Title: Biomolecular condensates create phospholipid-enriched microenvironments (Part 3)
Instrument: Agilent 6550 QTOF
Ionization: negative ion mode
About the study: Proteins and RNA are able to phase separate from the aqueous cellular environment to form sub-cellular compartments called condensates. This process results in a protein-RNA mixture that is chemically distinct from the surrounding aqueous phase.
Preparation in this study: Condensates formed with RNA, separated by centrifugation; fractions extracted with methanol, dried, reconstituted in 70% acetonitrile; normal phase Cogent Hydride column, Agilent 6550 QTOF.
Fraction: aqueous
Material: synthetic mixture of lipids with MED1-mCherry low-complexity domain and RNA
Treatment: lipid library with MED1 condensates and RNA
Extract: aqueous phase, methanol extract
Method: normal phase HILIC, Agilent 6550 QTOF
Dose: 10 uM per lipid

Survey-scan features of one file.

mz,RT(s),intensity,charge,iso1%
391.009,40,6.2e5,1,26
283.264,40,3.0e5,-,-
172.958,40,1.9e5,-,-
194.906,40,1.5e5,-,-
227.201,40,8.6e4,-,-
292.945,40,8.5e4,-,-
233.924,40,8.3e4,-,-
88.004,40,5.0e4,-,-
389.015,40,4.8e4,-,-
130.993,40,4.3e4,-,-
162.983,41,8.1e4,-,-
233.155,42,1.2e5,-,-
170.082,42,7.5e4,-,-
473.033,42,5.0e4,-,-
194.989,42,4.4e4,-,-
379.251,43,7.6e4,-,-
393.013,43,5.3e4,-,-
241.108,43,4.3e4,-,-
291.087,44,2.5e7,-,-
145.038,44,2.7e6,-,-
145.540,44,2.6e5,-,-
369.060,44,1.4e5,-,-
284.267,44,5.7e4,-,-
123.545,44,4.8e4,-,-
188.983,44,4.6e4,-,-
351.049,45,1.7e5,-,-
273.072,45,1.2e5,-,-
94.995,45,9.1e4,-,-
158.106,45,5.8e4,-,-
290.099,45,5.0e4,-,-
123.044,46,3.7e5,-,-
72.993,46,4.7e4,-,-
138.985,46,4.3e4,-,-
292.087,47,5.7e6,1,18
291.148,47,2.6e6,-,-
247.093,47,1.3e5,-,-
61.988,47,8.4e4,-,-
187.072,47,6.3e4,-,-
138.020,47,4.5e4,-,-
605.155,48,3.5e5,1,23
98.950,52,1.3e7,-,-
100.947,52,4.4e6,-,-
391.040,52,6.6e5,1,12
351.220,52,7.1e4,-,-
421.226,52,6.8e4,-,-
299.947,53,4.5e6,-,-
300.941,53,3.9e6,1,4
280.953,53,1.1e6,1,5
265.148,53,2.9e5,-,-
293.179,53,1.7e5,-,-
307.195,53,1.4e5,-,-
591.033,53,1.2e5,-,-
294.952,53,1.2e5,-,-
398.899,53,8.4e4,-,-
279.164,53,8.4e4,-,-
658.925,53,7.8e4,-,-
337.203,53,6.0e4,-,-
220.887,53,5.3e4,-,-
585.269,53,5.3e4,-,-
323.187,53,5.1e4,-,-
443.953,53,5.0e4,-,-
314.938,53,4.8e4,-,-
342.944,53,4.8e4,-,-
395.247,53,4.2e4,-,-
415.926,54,3.7e5,-,-
598.893,54,2.4e5,-,-
417.923,54,1.4e5,-,-
198.905,54,7.7e4,-,-
643.949,54,5.1e4,-,-
217.929,54,4.4e4,-,-
599.285,54,4.2e4,-,-
615.920,55,2.0e6,1,9
200.903,55,5.1e4,-,-
260.946,55,4.6e4,-,-
215.932,56,6.9e4,-,-
298.948,59,2.5e7,-,-
557.238,59,8.9e4,-,-
535.913,59,5.4e4,-,-
368.977,60,5.5e4,-,-
318.980,61,6.9e4,-,-
418.974,61,6.0e4,-,-
462.963,61,4.6e4,-,-
435.957,62,4.0e5,1,9
339.200,63,1.2e6,1,21
651.375,63,1.4e5,1,40
665.390,63,7.3e4,1,40
417.210,63,6.9e4,-,-
489.277,63,5.1e4,-,-
325.185,64,2.9e6,1,18
311.169,64,2.4e6,1,18
297.153,64,8.0e5,1,17
617.275,64,6.1e5,1,33
168.990,64,3.0e5,-,-
631.290,64,3.0e5,1,31
637.359,64,1.4e5,1,40
212.980,64,1.2e5,-,-
623.343,64,8.4e4,1,40
603.259,65,5.2e5,1,32
589.243,67,1.6e5,1,30
326.031,70,2.7e5,1,21
161.914,71,2.1e5,-,-
309.101,71,1.1e5,-,-
146.966,71,6.1e4,-,-
499.102,71,4.3e4,-,-
248.974,72,1.5e6,1,2
110.976,72,4.4e5,-,-
207.012,72,1.4e5,1,12
473.282,72,1.3e5,1,29
118.993,72,7.2e4,-,-
178.844,72,5.0e4,-,-
180.842,72,4.4e4,-,-
124.985,72,4.3e4,-,-
485.283,73,1.4e6,1,30
162.983,73,1.4e5,-,-
169.017,73,1.0e5,-,-
268.991,73,9.4e4,-,-
275.168,73,7.5e4,-,-
133.992,74,2.0e6,1,4
112.986,74,1.1e6,1,2
171.011,74,4.7e5,-,-
170.997,74,3.7e5,-,-
68.996,74,1.7e5,-,-
80.965,74,1.2e5,-,-
144.992,74,6.3e4,-,-
154.064,74,6.2e4,-,-
185.027,74,4.4e4,-,-
201.040,74,4.3e4,-,-
200.003,74,4.2e4,-,-
426.083,75,1.5e6,1,16
463.097,75,2.2e5,1,19
200.990,75,1.5e5,-,-
777.372,75,1.0e5,1,46
349.096,75,8.3e4,1,15
493.079,75,7.4e4,-,-
391.008,75,4.6e4,-,-
135.895,75,4.4e4,-,-
403.066,76,3.5e5,1,14
605.155,76,1.1e5,-,-
153.869,76,4.3e4,-,-
139.004,77,9.9e4,-,-
636.276,77,8.6e4,1,33
664.308,77,7.2e4,1,32
709.299,77,4.9e4,1,44
422.229,78,6.5e4,1,25
653.241,78,6.0e4,1,48
608.245,78,5.9e4,1,27
681.268,78,5.7e4,1,39
903.334,78,4.8e4,1,63
935.979,78,4.1e4,-,-
946.349,79,7.1e5,1,57
625.214,79,6.1e4,1,41
686.269,79,5.9e4,1,36
958.056,79,5.2e4,-,-
658.237,79,5.0e4,-,-
183.004,79,4.5e4,-,-
257.939,79,4.5e4,-,-
801.985,80,1.1e6,1,19
919.330,80,7.2e5,1,60
522.322,80,5.1e4,1,36
774.965,81,2.1e5,1,19
495.303,81,5.0e4,1,39
698.286,81,4.3e4,1,39
671.266,82,4.4e4,1,39
233.155,83,1.1e5,1,18
613.460,83,7.2e4,-,-
239.129,84,5.1e4,-,-
334.001,84,4.6e4,-,-
561.488,85,1.3e5,1,38
519.251,85,1.0e5,1,35
453.235,85,9.1e4,1,28
283.265,86,7.0e5,1,20
281.249,86,4.8e5,1,20
393.278,86,2.9e5,1,24
390.240,86,2.0e5,1,25
319.240,86,1.9e5,-,-
317.225,86,1.6e5,-,-
426.216,86,1.3e5,1,27
321.238,86,5.8e4,-,-
369.982,86,5.3e4,-,-
410.222,87,4.8e6,1,21
437.241,87,1.5e6,1,23
255.234,87,1.3e6,1,15
61.988,87,1.3e6,-,-
279.233,87,9.8e4,-,-
686.420,87,4.7e4,1,42
700.435,87,4.6e4,1,48
486.228,87,4.1e4,-,-
372.304,88,4.5e5,1,24
242.177,88,3.9e5,1,15
227.202,88,2.8e5,-,-
278.153,88,1.1e5,-,-
353.065,88,4.9e4,-,-
280.151,88,4.1e4,-,-
333.220,89,2.0e5,1,21
297.244,89,1.2e5,-,-
335.229,89,1.0e5,-,-
157.124,89,4.9e4,-,-
299.259,89,4.9e4,-,-
449.240,89,4.7e4,-,-
305.189,89,4.5e4,-,-
293.177,90,3.5e5,1,19
421.155,90,2.7e5,1,22
329.153,90,1.2e5,-,-
345.148,90,1.2e5,-,-
386.283,90,5.3e4,-,-
448.173,90,4.4e4,1,47
347.146,90,4.4e4,-,-
331.149,90,4.3e4,-,-
309.171,91,2.9e5,1,20
313.065,91,1.9e5,1,14
404.293,91,1.7e5,1,25
388.298,91,1.6e5,1,25
269.140,91,1.2e5,-,-
129.024,91,9.2e4,-,-
353.200,91,8.5e4,-,-
253.145,92,7.5e4,-,-
402.277,92,5.2e4,-,-
289.123,92,4.9e4,-,-
324.061,92,4.6e4,-,-
388.190,93,2.2e5,-,-
352.213,93,2.2e5,-,-
420.288,93,9.8e4,1,32
406.304,93,9.5e4,-,-
390.188,93,7.5e4,-,-
153.006,94,5.3e5,1,6
188.982,94,4.3e5,-,-
605.156,94,2.0e5,1,23
190.979,94,1.8e5,-,-
322.969,94,8.7e4,-,-
324.966,94,4.2e4,-,-
438.031,95,2.1e5,1,20
289.169,95,4.6e4,-,-
465.049,95,4.3e4,-,-
363.995,96,2.1e5,1,16
183.067,96,9.6e4,-,-
307.028,96,9.2e4,-,-
384.950,96,5.7e4,-,-
530.109,97,3.1e5,1,26
234.005,97,2.1e5,1,14
378.010,97,9.0e4,1,22
190.015,97,7.0e4,-,-
186.967,98,2.3e6,1,5
34.968,98,5.8e5,-,-
59.014,98,3.7e5,-,-
442.009,98,3.5e5,1,17
36.965,98,2.9e5,-,-
211.011,98,2.2e5,-,-
241.108,98,1.3e5,-,-
190.960,98,7.3e4,-,-
537.057,98,6.1e4,-,-
469.027,98,5.8e4,-,-
417.072,98,4.8e4,-,-
282.041,98,4.6e4,-,-
338.963,99,1.1e6,1,11
288.013,99,2.4e5,1,13
215.023,99,7.4e4,-,-
342.957,99,7.0e4,-,-
218.992,99,6.4e4,-,-
396.022,100,1.3e7,1,15
423.040,100,1.1e6,1,15
548.018,100,9.5e5,1,21
400.015,100,8.8e5,1,14
360.044,100,7.5e5,1,15
214.989,100,4.5e5,-,-
216.986,100,1.4e5,-,-
472.027,100,1.2e5,1,31
490.960,100,8.5e4,-,-
495.044,100,8.2e4,-,-
603.060,101,1.6e6,1,24
607.053,101,2.0e5,1,23
410.035,101,7.4e4,-,-
630.077,101,7.2e4,-,-
755.056,102,4.2e5,1,31
964.110,102,3.0e5,1,39
170.083,102,1.7e5,-,-
426.033,102,1.2e5,-,-
291.086,104,2.3e7,1,17
247.093,104,8.9e4,-,-
273.072,104,7.9e4,-,-
215.067,105,4.7e4,-,-
305.099,106,9.8e4,-,-
290.099,108,5.1e4,-,-
571.165,109,1.2e5,-,-
863.256,109,5.6e4,-,-
289.270,109,4.1e4,-,-
689.106,111,6.2e4,-,-
198.955,111,5.4e4,-,-
330.919,112,2.0e5,1,27
258.921,112,1.2e5,-,-
480.052,112,1.0e5,-,-
482.051,112,5.6e4,-,-
311.912,112,5.1e4,-,-
276.932,112,4.7e4,-,-
329.922,112,4.6e4,-,-
312.909,113,2.1e5,1,26
232.925,113,5.5e4,-,-
288.909,113,4.8e4,-,-
336.899,114,8.9e4,-,-
286.912,114,8.4e4,-,-
291.153,115,1.4e6,-,-
165.020,115,1.4e5,-,-
172.958,115,9.2e4,-,-
212.930,115,4.8e4,-,-
208.935,116,1.7e6,-,-
210.933,116,6.3e5,-,-
209.935,116,1.6e5,-,-
211.932,116,6.2e4,-,-
261.014,117,2.9e5,1,11
293.176,117,8.6e4,-,-
351.049,117,5.7e4,-,-
369.059,117,4.4e4,-,-
326.031,118,3.3e5,1,21
130.957,118,7.0e4,-,-
225.037,118,6.0e4,-,-
417.071,118,5.3e4,-,-
154.966,119,2.4e5,-,-
138.020,119,1.2e5,-,-
233.155,119,7.6e4,-,-
282.041,119,5.1e4,-,-
296.066,120,1.9e5,-,-
182.023,120,9.1e4,-,-
345.150,120,4.6e4,-,-
298.061,122,6.0e4,-,-
231.018,122,4.8e4,-,-
278.153,123,1.0e5,-,-
168.982,123,5.8e4,-,-
228.161,123,5.4e4,-,-
431.220,123,4.4e4,-,-
242.177,124,2.9e5,1,16
279.039,130,6.9e4,-,-
364.097,130,6.4e4,-,-
315.042,132,1.7e5,-,-
343.995,133,4.3e5,1,14
352.213,136,5.6e4,-,-
388.189,138,6.2e4,1,24
530.110,142,7.5e5,1,27
566.087,142,6.3e5,1,27
235.055,142,4.5e4,-,-
570.081,142,4.2e4,-,-
691.398,145,6.0e4,-,-
212.034,145,4.3e4,-,-
344.163,146,5.2e4,-,-
248.130,148,4.3e4,-,-
384.021,149,6.3e5,1,14
388.015,149,4.9e4,-,-
305.024,149,4.7e4,-,-
110.976,150,2.2e5,-,-
127.017,151,1.1e5,-,-
129.015,151,4.1e4,-,-
80.965,152,4.7e5,-,-
382.006,152,7.1e4,1,21
276.138,153,1.1e5,1,18
277.193,153,6.9e4,-,-
622.156,153,4.2e4,1,29
260.143,154,6.3e4,-,-
293.181,154,4.8e4,-,-
311.154,154,3.6e5,1,18
591.059,159,3.5e5,1,25
595.053,159,4.5e4,1,27
365.222,159,9.7e4,1,21
798.097,160,1.4e5,1,33
184.008,161,8.1e4,-,-
154.019,161,5.0e4,-,-
92.928,164,1.8e5,-,-
94.925,165,1.2e5,-,-
315.041,166,2.7e5,1,12
571.165,166,1.4e5,1,32
447.134,166,1.4e5,-,-
182.980,166,1.0e5,-,-
152.003,166,9.2e4,-,-
226.041,166,8.8e4,-,-
721.502,166,8.7e4,1,42
214.039,166,4.3e4,-,-
184.996,167,1.9e6,1,6
343.995,167,9.2e5,1,14
497.168,167,5.9e5,1,27
192.052,167,5.1e5,-,-
335.048,167,2.2e5,-,-
124.992,167,1.9e5,-,-
91.040,167,1.6e5,-,-
166.985,167,1.2e5,-,-
483.151,167,1.1e5,1,29
555.220,167,1.0e5,-,-
519.149,167,9.8e4,1,29
121.033,167,8.5e4,-,-
215.033,167,8.0e4,-,-
173.057,167,7.1e4,-,-
342.005,167,6.2e4,-,-
293.176,167,6.0e4,-,-
94.981,167,6.0e4,-,-
571.288,167,5.3e4,-,-
511.183,167,5.2e4,-,-
290.099,167,4.7e4,-,-
340.003,167,4.5e4,-,-
403.067,168,3.2e5,1,13
417.080,168,2.0e5,-,-
286.969,168,1.0e5,-,-
135.030,168,5.6e4,-,-
134.895,169,3.3e5,-,-
138.985,169,2.6e5,-,-
